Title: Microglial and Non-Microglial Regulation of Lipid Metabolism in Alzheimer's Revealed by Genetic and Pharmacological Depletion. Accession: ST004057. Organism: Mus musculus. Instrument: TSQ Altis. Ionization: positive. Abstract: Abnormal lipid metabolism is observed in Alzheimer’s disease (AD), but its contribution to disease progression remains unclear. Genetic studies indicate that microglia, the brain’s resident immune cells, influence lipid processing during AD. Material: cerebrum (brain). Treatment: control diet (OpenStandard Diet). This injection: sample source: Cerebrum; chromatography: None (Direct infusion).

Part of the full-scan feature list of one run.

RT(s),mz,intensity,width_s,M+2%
390,867.1,3.5e5,14,-
390,978.6,3.2e5,53,-
391,651.3,9.8e5,337,-
391,720.9,4.7e5,19,-
392,896.0,3.7e5,12,-
393,619.0,8.9e5,10,-
393,668.6,6.2e5,7,-
393,897.9,3.9e5,21,-
393,904.7,3.7e5,26,-
393,888.3,3.5e5,6,-
393,937.1,3.3e5,16,-
393,992.4,3.3e5,11,-
393,984.5,3.2e5,7,-
394,729.7,8.8e5,6,-
394,853.8,4.3e5,10,-
394,933.6,3.1e5,34,-
394,637.8,9.0e5,6,-
394,732.4,7.5e5,8,-
394,844.9,5.4e5,20,-
394,858.0,4.6e5,14,-
394,881.5,3.8e5,7,-
394,971.1,3.6e5,16,-
394,874.9,3.5e5,10,-
394,993.7,3.3e5,24,-
395,709.0,7.8e5,5,-
395,665.3,6.8e5,22,-
395,649.7,5.4e5,6,-
395,869.6,4.9e5,36,-
395,938.4,3.4e5,13,-
395,926.9,3.2e5,11,-
395,994.2,3.2e5,9,-
395,922.7,3.1e5,17,-
396,779.8,8.1e5,5,-
396,672.5,6.8e5,12,-
396,880.2,4.1e5,25,-
396,960.5,3.3e5,10,-
397,915.0,5.0e5,16,-
397,715.0,4.8e5,12,-
397,924.1,4.1e5,16,-
397,918.6,3.5e5,20,-
397,976.5,3.3e5,43,-
398,706.8,4.5e5,7,-
398,870.6,4.4e5,35,-
398,882.7,4.0e5,38,-
398,998.5,3.2e5,20,-
398,954.8,3.2e5,10,-
398,916.9,3.2e5,18,-
399,651.7,4.0e5,6,-
399,897.3,3.9e5,7,-
399,995.7,3.3e5,23,-
399,991.0,3.1e5,12,-
400,969.8,3.6e5,21,-
401,919.2,4.1e5,22,-
401,827.9,4.1e5,5,-
402,926.1,3.5e5,13,-
402,872.9,3.3e5,6,-
402,785.8,6.8e5,8,-
402,667.0,4.7e5,6,-
403,968.0,3.2e5,34,-
404,912.0,3.8e5,26,-
404,854.1,3.6e5,7,-
405,855.3,4.7e5,14,-
405,843.2,4.0e5,6,-
405,955.8,3.7e5,24,-
405,939.0,3.4e5,9,-
406,722.0,5.4e5,11,-
406,879.2,3.8e5,14,-
406,940.8,3.7e5,6,-
406,933.1,3.5e5,36,-
407,859.3,4.2e5,9,-
408,917.4,3.6e5,8,-
408,979.5,3.1e5,6,-
409,703.9,5.8e5,7,-
409,721.0,5.7e5,6,-
409,927.5,3.9e5,24,-
409,944.6,3.5e5,18,-
409,894.2,3.4e5,18,-
410,700.1,7.1e5,7,-
410,918.2,3.4e5,9,-
410,998.9,3.3e5,10,-
410,953.1,3.3e5,10,-
410,656.1,5.4e5,6,-
410,824.3,5.1e5,18,-
410,847.0,4.7e5,6,-
410,844.1,4.4e5,9,-
410,905.8,4.2e5,18,-
410,897.8,4.0e5,7,-
410,956.4,3.4e5,9,-
410,971.3,3.3e5,7,-
411,717.1,8.0e5,10,-
411,714.2,5.5e5,4,-
411,908.7,4.0e5,10,-
411,885.2,3.6e5,21,-
412,840.2,7.4e5,7,-
412,876.9,3.9e5,7,-
414,705.6,6.1e5,10,-
414,730.1,4.1e5,6,-
414,890.2,3.2e5,17,-
414,860.0,3.2e5,7,-
417,831.0,4.4e5,6,-
